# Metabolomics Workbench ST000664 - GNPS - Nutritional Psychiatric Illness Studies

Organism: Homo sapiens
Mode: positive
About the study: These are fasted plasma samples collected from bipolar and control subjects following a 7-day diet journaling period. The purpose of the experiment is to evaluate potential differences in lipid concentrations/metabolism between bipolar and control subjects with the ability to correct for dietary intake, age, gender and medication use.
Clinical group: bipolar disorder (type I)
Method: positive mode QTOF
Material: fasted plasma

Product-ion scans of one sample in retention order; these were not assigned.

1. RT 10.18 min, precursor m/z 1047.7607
ProductMz	1047.7504	853.7120	195.0359	852.7203	852.6923	116.9684	851.6967	217.0198	847.7569
intensity	100.0	86.5	84.3	16.0	6.0	4.5	4.4	2.4	1.8

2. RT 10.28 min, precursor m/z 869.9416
ProductMz	811.6103	596.4742	549.4779	184.0746	523.4715	574.4952	852.7167	572.5720	551.5021	578.5210	233.1841	524.4720	811.5817	571.4834
intensity	100.0	93.5	89.7	64.9	54.8	53.5	46.6	38.2	37.5	30.7	29.2	29.2	26.6	22.9

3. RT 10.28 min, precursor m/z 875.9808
ProductMz	577.5106	578.5150	576.5046	602.5155	858.7545	601.5119	575.4974	600.5072	579.5266	603.5272	604.5296	574.4910	580.5298	840.7425
intensity	100.0	91.2	83.9	77.8	73.7	73.4	50.7	35.2	24.9	23.7	23.1	19.8	18.8	9.2

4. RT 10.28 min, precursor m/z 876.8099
ProductMz	578.5149	577.5087	602.5148	579.5207	859.7551	576.5013	603.5187	601.5107	575.4935	580.5297	604.5306	600.5074	605.5317	581.5302
intensity	100.0	93.3	79.2	74.8	72.2	66.8	65.4	48.1	31.0	24.1	21.1	16.9	16.1	13.3

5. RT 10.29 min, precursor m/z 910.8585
ProductMz	577.5191	893.7582	611.5035	637.5187	589.5187	892.8425	563.5044	591.5359	625.5190	651.5307	623.5016	613.5190	339.2907	601.5156
intensity	100.0	67.1	59.2	57.4	41.4	25.7	25.4	15.4	14.5	14.1	11.5	10.9	10.7	10.6

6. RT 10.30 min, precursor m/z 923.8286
ProductMz	578.5214	577.5184	906.7622	650.5221	624.5073	604.5384	649.5193	623.5042	576.5069	603.5349	602.5236	626.5226	575.5030	311.2375
intensity	100.0	81.9	53.6	52.3	45.8	29.8	25.1	24.8	19.7	16.8	14.7	12.9	12.2	11.0

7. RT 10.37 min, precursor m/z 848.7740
ProductMz	549.4830	575.4986	603.5296	577.5136	848.7631	831.7396	551.5034	551.0216	265.2522	846.0455	547.7278	550.4709	339.2887	237.2210
intensity	100.0	77.6	66.7	65.8	42.0	17.3	15.3	8.0	7.2	6.0	3.6	3.5	3.2	3.1

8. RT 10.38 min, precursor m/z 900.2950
ProductMz	578.5207	600.5050	602.5200	577.5164	882.7587	626.5203	601.5136	599.5009	604.5359	603.5281	579.5225	883.7630	625.5157	576.5036
intensity	100.0	74.5	54.5	54.1	46.7	40.7	39.4	33.4	24.4	23.4	22.5	21.4	15.5	14.1

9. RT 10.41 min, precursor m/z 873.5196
ProductMz	576.5067	600.5056	575.5034	856.7456	574.4890	599.5042	578.5220	577.5161	602.5239	573.4868	552.5046	601.5165	551.5045	313.2746
intensity	100.0	91.9	70.6	59.4	47.5	47.5	42.8	30.3	27.5	25.8	23.5	15.2	13.6	5.9

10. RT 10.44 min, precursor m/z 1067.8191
ProductMz	638.5016	237.0824	905.7577	879.7614	195.0360	211.0301	184.0768	880.7432	879.7140	875.7844	903.7311	875.8279	905.7917	879.7253
intensity	100.0	82.9	30.2	13.4	13.2	12.4	7.5	7.2	6.8	6.4	6.2	4.0	3.3	2.7

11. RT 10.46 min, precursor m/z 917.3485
ProductMz	612.8841	917.3428	613.8914	611.8791	614.8950	610.8877
intensity	100.0	89.6	74.1	15.5	9.5	2.5

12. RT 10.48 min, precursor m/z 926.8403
ProductMz	627.5314	909.7833	629.5485	601.5179	605.5414	604.5369	578.5210	603.5325	626.5218	579.5247	625.5128	607.5563	606.5537	653.5410
intensity	100.0	82.1	71.3	52.5	48.5	42.6	30.5	29.6	25.3	25.1	22.7	19.9	18.9	16.1

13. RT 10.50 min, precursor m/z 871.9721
ProductMz	563.5040	589.5210	603.5359	577.5228	575.4991	572.5747	574.5922	591.5369	601.5308	574.4978	855.7442	573.4932	565.5094	854.7188
intensity	100.0	68.4	67.0	61.2	43.3	35.6	24.9	18.3	14.9	13.4	13.1	12.5	12.2	11.4

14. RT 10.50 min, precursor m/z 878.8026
ProductMz	878.7978	578.5153	579.5212	604.5292	605.5329	577.5090	580.5276	603.5251	581.5303	576.5041	861.7725	602.5227	606.5452	607.5455
intensity	100.0	20.0	19.1	16.8	13.6	13.2	12.7	11.2	7.9	5.7	4.5	3.7	2.0	1.3

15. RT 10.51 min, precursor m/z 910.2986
ProductMz	910.3016	606.8456	607.8534	605.8424	608.8581	609.8679	610.8742	611.8810	612.8789	613.9003	611.5089	604.8356	578.5117	577.5236
intensity	100.0	21.5	17.2	15.0	15.0	12.0	9.0	5.7	4.8	1.6	0.9	0.7	0.6	0.6

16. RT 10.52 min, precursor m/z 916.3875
ProductMz	611.8792	612.8860	613.8917	610.8729	614.8942	59.0630
intensity	100.0	92.8	35.9	10.5	4.4	3.4

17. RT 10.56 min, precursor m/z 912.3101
ProductMz	912.3149	608.8581	609.8662	607.8531	610.8722	591.5337	611.8792	612.8868	613.5184	894.8615	906.7551	613.8894	895.7693	625.5152
intensity	100.0	22.8	21.6	19.3	15.4	10.5	10.0	6.4	4.6	3.5	3.2	3.2	3.1	2.7

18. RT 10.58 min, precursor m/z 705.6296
ProductMz	705.6271	59.0633	184.0703	186.0791	647.5523
intensity	100.0	45.3	8.3	3.8	1.4

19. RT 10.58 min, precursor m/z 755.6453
ProductMz	755.6462	59.0615	640.5662	184.0804	369.3490	696.5886	59.0703
intensity	100.0	17.1	8.4	7.9	4.8	4.4	2.5

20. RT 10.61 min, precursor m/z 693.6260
ProductMz	371.3586	370.3560	693.6260	372.3629	369.3532	676.5946	148.1209	244.2143
intensity	100.0	89.0	57.7	41.0	28.0	3.8	2.8	2.7

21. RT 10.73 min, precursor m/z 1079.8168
ProductMz	1079.8188	195.0362	907.7623	116.9686	184.0739
intensity	100.0	85.7	3.9	3.5	2.6

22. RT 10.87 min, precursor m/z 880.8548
ProductMz	607.5582	579.5283	606.5550	578.5228	581.5403	580.5377	605.5511	577.5192	551.5036	863.7991	877.9972
intensity	100.0	95.7	74.6	73.2	71.2	70.6	22.7	22.6	11.9	3.8	2.5

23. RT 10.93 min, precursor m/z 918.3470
ProductMz	619.5638	918.3557	613.8873	631.5656	591.5327	605.5516	909.7897	617.5566	603.5320	618.5507	645.5792	604.5367	577.5228	614.8789
intensity	100.0	79.9	67.4	33.9	28.7	27.3	26.1	25.6	17.0	14.2	10.4	9.5	7.8	7.6

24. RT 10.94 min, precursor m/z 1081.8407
ProductMz	1081.8350	195.0356	116.9693	184.0746	369.3478	370.3586
intensity	100.0	76.7	4.9	3.9	3.9	2.4

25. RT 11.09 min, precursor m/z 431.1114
ProductMz	237.0834	195.0363	116.9680	431.1080	134.9779
intensity	100.0	70.3	16.1	11.2	3.5

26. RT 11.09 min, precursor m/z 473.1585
ProductMz	237.0828	195.0357	279.0940	473.1553	116.9670	134.9806
intensity	100.0	76.8	13.8	13.2	12.6	2.5

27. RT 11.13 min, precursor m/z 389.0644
ProductMz	195.0364	116.9686	371.0550	389.0622	134.9791	152.9906
intensity	100.0	26.1	20.1	7.1	4.1	2.4

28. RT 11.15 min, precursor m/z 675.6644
ProductMz	640.6277	360.3519	675.6644	658.6385
intensity	100.0	15.7	10.2	2.2

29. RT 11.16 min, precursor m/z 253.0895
ProductMz	195.0368	116.9681	59.0630	253.0912	134.9779	152.9880	88.9376	193.0022	114.9524
intensity	100.0	69.5	41.9	8.8	4.8	2.3	2.3	2.2	2.2

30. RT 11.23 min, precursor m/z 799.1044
ProductMz	411.0470	217.0184	605.0758	799.1073	587.0648	393.0380
intensity	100.0	53.1	31.8	18.0	3.6	2.8

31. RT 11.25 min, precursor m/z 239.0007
ProductMz	239.0006	197.0450	163.0740	116.9674	105.0343	195.0312	196.0427	117.9751	59.0555	80.9543	77.0404	197.0954	160.9887	79.0565
intensity	100.0	75.0	59.5	57.4	34.2	32.4	22.3	17.9	13.4	11.7	8.3	8.1	7.4	5.2

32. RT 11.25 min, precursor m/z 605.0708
ProductMz	217.0175	411.0438	605.0754	414.0481
intensity	100.0	95.9	27.4	2.5

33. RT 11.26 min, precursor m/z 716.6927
ProductMz	716.6913	675.6013	59.0620	370.3603	369.3540	699.7023	657.6223	648.5514	647.5598	385.0161	371.3403
intensity	100.0	34.5	20.0	15.9	12.8	7.3	4.7	4.7	4.7	3.6	1.8

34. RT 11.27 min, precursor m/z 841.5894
ProductMz	841.5838	647.5546	217.0169	783.5752
intensity	100.0	97.6	54.5	11.7

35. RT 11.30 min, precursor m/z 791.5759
ProductMz	195.0357	791.5828	648.5732	733.5652	647.5478	116.9691	731.5387	184.0728	185.0760	648.5446
intensity	100.0	62.0	25.5	7.4	6.5	5.5	5.2	3.2	2.9	2.1

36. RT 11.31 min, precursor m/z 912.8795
ProductMz	912.8735	610.5747	609.5718	611.5765	608.5616	608.5894	607.5575	638.6013	268.2679
intensity	100.0	31.0	23.8	18.8	7.2	2.2	1.7	0.7	0.7

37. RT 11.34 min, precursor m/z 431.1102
ProductMz	237.0838	195.0359	116.9681	431.1156	134.9792
intensity	100.0	66.5	14.6	10.0	4.1

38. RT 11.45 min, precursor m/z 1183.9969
ProductMz	1183.9908	429.3722	445.3671	430.3771
intensity	100.0	73.3	24.8	2.5

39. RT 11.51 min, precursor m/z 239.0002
ProductMz	238.9991	116.9682	197.0396	163.0736	105.0339	117.9721	196.0333	180.9768	77.0421	59.0516	80.9484	224.1248	221.1199	204.1044
intensity	100.0	39.5	36.0	34.6	29.3	16.4	12.5	9.4	6.1	5.2	3.7	3.7	3.7	3.5

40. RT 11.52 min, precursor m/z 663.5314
ProductMz	663.5286	607.3897	551.3300	495.2650	195.0304	439.2058	603.5591	439.2316	295.2276	453.0807
intensity	100.0	11.8	10.5	7.0	1.1	1.0	0.9	0.8	0.7	0.6

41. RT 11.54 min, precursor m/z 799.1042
ProductMz	411.0464	217.0179	605.0745	799.1031	587.0667	393.0354
intensity	100.0	54.0	33.0	18.7	3.3	3.0

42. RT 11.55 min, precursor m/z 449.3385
ProductMz	449.3347	59.0622	195.0361	345.0128	414.3000	239.0089	391.2185	197.0390	59.0828	284.9760	196.0380	254.9833	116.9694	361.0304
intensity	100.0	83.7	15.9	6.0	4.9	4.8	4.0	3.7	3.4	3.4	3.4	3.2	3.2	3.1

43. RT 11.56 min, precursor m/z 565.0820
ProductMz	371.0528	195.0361	329.0063	565.0826	311.0004	353.0505	116.9675
intensity	100.0	21.6	12.5	8.1	5.6	2.9	2.1

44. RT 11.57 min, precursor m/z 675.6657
ProductMz	640.6293	360.3514	675.6666	658.6406
intensity	100.0	17.4	7.7	2.2

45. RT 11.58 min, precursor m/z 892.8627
ProductMz	593.5911	857.7095	619.6017	591.5735	827.6612	834.6082	875.8604	845.6809	875.7076	621.6241	807.6535	875.7463	607.5626	577.5219
intensity	100.0	71.8	66.7	59.9	44.2	43.9	22.1	20.0	18.1	13.9	12.9	12.8	11.4	11.3

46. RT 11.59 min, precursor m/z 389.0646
ProductMz	195.0360	116.9678	371.0527	389.0650	134.9788
intensity	100.0	28.1	21.1	6.5	3.9

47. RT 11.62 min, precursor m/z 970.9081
ProductMz	970.8951	673.6437	671.6270	953.8804	601.5134	671.6551	697.6470	675.6675	599.4985	369.3468	967.8605	647.6281	953.9386	806.5953
intensity	100.0	41.3	20.0	12.7	3.7	3.4	3.3	2.9	2.6	2.4	2.2	2.0	1.5	1.4

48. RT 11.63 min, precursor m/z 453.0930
ProductMz	259.0655	217.0182	453.0965
intensity	100.0	31.6	28.2

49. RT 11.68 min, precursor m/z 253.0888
ProductMz	195.0366	116.9684	59.0631	253.0898	134.9785	152.9887	114.9521
intensity	100.0	66.5	40.6	10.9	5.8	2.6	2.2

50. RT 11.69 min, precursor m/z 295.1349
ProductMz	237.0835	195.0365	116.9683	134.9788	295.1364	152.9893
intensity	100.0	93.9	49.7	6.0	4.6	2.2

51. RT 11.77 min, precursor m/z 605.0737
ProductMz	217.0181	411.0467	605.0762
intensity	100.0	91.9	10.4

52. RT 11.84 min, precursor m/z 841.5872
ProductMz	647.5586	841.5871	217.0180	783.5754
intensity	100.0	88.9	58.3	2.7

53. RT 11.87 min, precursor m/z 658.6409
ProductMz	640.6343	623.5701	593.3866	360.3581	360.3444	641.3994	641.4579	600.3978	658.6443	605.5367	440.3839	593.3477	310.0424	311.0357
intensity	100.0	15.6	9.7	7.2	5.9	3.8	3.8	3.7	3.6	3.5	3.2	3.2	3.0	2.7

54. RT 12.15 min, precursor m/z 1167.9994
ProductMz	429.3723	1167.9977	445.3669	503.4195	430.3808
intensity	100.0	75.7	35.6	4.8	2.2

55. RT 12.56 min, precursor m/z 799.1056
ProductMz	411.0473	217.0182	605.0741	799.1035	587.0640	393.0370
intensity	100.0	56.6	36.4	19.2	3.9	2.8

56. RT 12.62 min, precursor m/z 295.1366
ProductMz	237.0836	195.0360	116.9680	134.9785	295.1347	152.9894
intensity	100.0	96.8	52.3	6.9	4.0	2.4

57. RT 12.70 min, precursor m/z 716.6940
ProductMz	716.6921	59.0626	648.5610	647.5557	699.5936	609.2584	369.3548	356.9763	575.5006	631.5979	601.5163	634.5328	634.5564	371.3595
intensity	100.0	21.5	9.1	5.9	2.8	2.7	1.7	1.7	1.3	0.8	0.8	0.7	0.7	0.6

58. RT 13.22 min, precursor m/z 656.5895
ProductMz	621.5462	656.5892	341.3061	355.2841	639.5557	59.0623	591.3708	309.0469
intensity	100.0	41.3	23.3	12.3	7.8	4.1	3.2	2.0

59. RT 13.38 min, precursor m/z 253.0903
ProductMz	195.0376	116.9686	59.0633	253.0919	134.9792	152.9901	88.9373	114.9525
intensity	100.0	72.6	47.9	10.5	6.5	3.1	2.8	2.5

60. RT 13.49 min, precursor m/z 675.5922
ProductMz	640.6274	360.3527	675.5898	658.6364
intensity	100.0	17.1	10.9	2.5

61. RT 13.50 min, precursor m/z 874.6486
ProductMz	680.6193	874.6509	217.0181	575.5015	601.5195	577.5168
intensity	100.0	81.5	44.5	8.9	8.2	6.8

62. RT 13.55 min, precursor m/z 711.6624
ProductMz	711.6643	59.0628	680.6130	694.4346	217.0142	387.9082
intensity	100.0	22.6	15.3	4.7	4.6	0.9

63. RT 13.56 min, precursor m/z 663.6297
ProductMz	663.6276	495.2733	607.3821	551.3248	439.1998	383.1306	661.4962	57.0734
intensity	100.0	5.5	5.5	5.0	1.1	1.0	0.8	0.5

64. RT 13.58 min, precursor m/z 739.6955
ProductMz	739.6894	59.0624	680.4852	680.6044	680.6429	737.3424	704.6851	703.6439	581.5546	369.3519	722.5866	681.4841	556.5158	704.5726
intensity	100.0	23.2	4.4	3.3	2.6	2.1	2.0	2.0	1.9	1.9	1.6	1.5	1.1	1.0

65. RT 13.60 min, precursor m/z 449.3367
ProductMz	449.3386	59.0627	195.0352	254.1005	238.9968	368.3429	254.9755	389.0586	285.0733	256.9840	255.1152	391.0773	432.3885	255.0904
intensity	100.0	91.3	17.3	5.8	5.8	5.5	4.4	4.4	4.3	4.1	4.1	3.1	2.6	2.5

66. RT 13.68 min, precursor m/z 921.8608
ProductMz	921.8644	836.6605	59.0618	861.5596	861.4916	575.5096	649.2474	648.5427	493.3584
intensity	100.0	9.4	6.6	3.9	3.1	2.5	0.7	0.7	0.6

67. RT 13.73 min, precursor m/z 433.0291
ProductMz	238.9996	433.0290	217.0192	239.0882	195.0378	268.9974	314.9866	238.0858	345.0558	186.9944	263.0584	372.9501	416.2538	347.9607
intensity	100.0	41.2	11.8	10.3	10.2	7.8	7.5	6.3	6.3	5.0	4.8	4.3	4.2	4.1

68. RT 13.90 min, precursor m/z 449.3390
ProductMz	449.3383	59.0624	195.0359	238.9991	196.0373	217.0185	284.9655	368.3409	116.9692	255.0930	388.9774	197.0387	272.9749	253.0940
intensity	100.0	82.5	9.5	3.6	2.8	2.6	2.5	2.4	2.3	2.2	2.1	1.9	1.8	1.7

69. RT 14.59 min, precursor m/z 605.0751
ProductMz	217.0176	411.0466	605.0734
intensity	100.0	86.8	11.3

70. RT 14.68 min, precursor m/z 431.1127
ProductMz	237.0830	195.0359	116.9681	431.1125	134.9787
intensity	100.0	67.2	15.4	9.7	3.0

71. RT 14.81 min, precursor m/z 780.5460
ProductMz	780.5503	721.4735	597.4842	745.6241	184.0732	744.4578	575.5020	509.4570	535.4703	146.9830	475.3329	521.4534
intensity	100.0	10.9	8.0	6.1	5.5	2.0	1.5	1.0	1.0	0.9	0.9	0.8

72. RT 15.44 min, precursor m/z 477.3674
ProductMz	477.3703	59.0623	195.0358	417.0536	460.2805	313.0263	283.2276	217.0159	314.9897	269.0328	356.9349	259.0544	442.3046	416.9677
intensity	100.0	51.7	25.2	16.1	13.3	12.5	7.6	7.5	7.0	7.0	6.4	6.4	5.9	5.8

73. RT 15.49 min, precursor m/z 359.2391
ProductMz	359.2409	342.0982	238.9995	299.0160	217.0182	341.3046	298.9478	267.2684	59.0628	227.0617	256.9624	153.0640	254.9835	298.9862
intensity	100.0	19.4	12.7	6.4	6.3	5.4	2.7	1.7	1.6	1.3	1.0	0.9	0.8	0.8

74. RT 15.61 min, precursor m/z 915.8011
ProductMz	915.8115	721.4805	59.0623	253.0921	830.5646	830.5474	830.5081	833.6204
intensity	100.0	11.5	6.0	1.7	1.3	1.1	1.0	0.7

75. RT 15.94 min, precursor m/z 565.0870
ProductMz	371.0556	195.0365	329.0082	565.0830	310.9972	353.0457	116.9684	268.9491
intensity	100.0	24.8	13.0	10.1	5.2	3.1	2.9	2.7

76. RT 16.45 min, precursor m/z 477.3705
ProductMz	59.0627	417.0530	195.0378	269.0392	217.0197	416.9782	314.9875	223.0247	226.9846	372.9680	283.2251	116.9687	263.0150	241.1050
intensity	100.0	53.9	38.6	35.2	27.1	22.6	20.7	15.6	12.9	11.9	11.4	10.0	10.0	9.5

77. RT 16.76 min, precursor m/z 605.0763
ProductMz	217.0180	411.0470	605.0722	479.0276
intensity	100.0	92.0	10.9	2.9

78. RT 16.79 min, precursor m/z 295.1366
ProductMz	237.0836	195.0361	116.9680	134.9780	295.1362	152.9892
intensity	100.0	94.1	51.2	6.1	3.7	2.2

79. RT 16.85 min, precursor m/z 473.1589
ProductMz	237.0831	195.0360	473.1606	116.9683	279.0932	390.9720	134.9789	412.9767
intensity	100.0	74.1	19.8	14.8	10.9	6.2	3.4	2.9

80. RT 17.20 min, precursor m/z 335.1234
ProductMz	335.1257	256.9660	217.0192	232.9812	98.9739	59.0624	164.9250	277.1887	146.8722	274.9640	274.9952	257.9700	105.0281	317.0084
intensity	100.0	11.3	4.5	3.2	2.6	2.4	2.1	1.9	1.8	1.7	1.7	1.7	1.7	1.7

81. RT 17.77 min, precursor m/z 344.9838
ProductMz	262.9820	344.9854	104.9926	181.0145	328.0815	180.9781	199.0254
intensity	100.0	83.3	25.6	5.7	4.7	4.0	2.5

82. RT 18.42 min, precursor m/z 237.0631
ProductMz	116.9684	195.0361	98.9760	158.9963	159.0326	134.9790	88.9373	219.0544	177.0071	114.9523	152.9905	177.0430
intensity	100.0	94.4	47.5	23.5	14.3	8.2	6.7	5.7	4.1	4.0	3.0	2.7
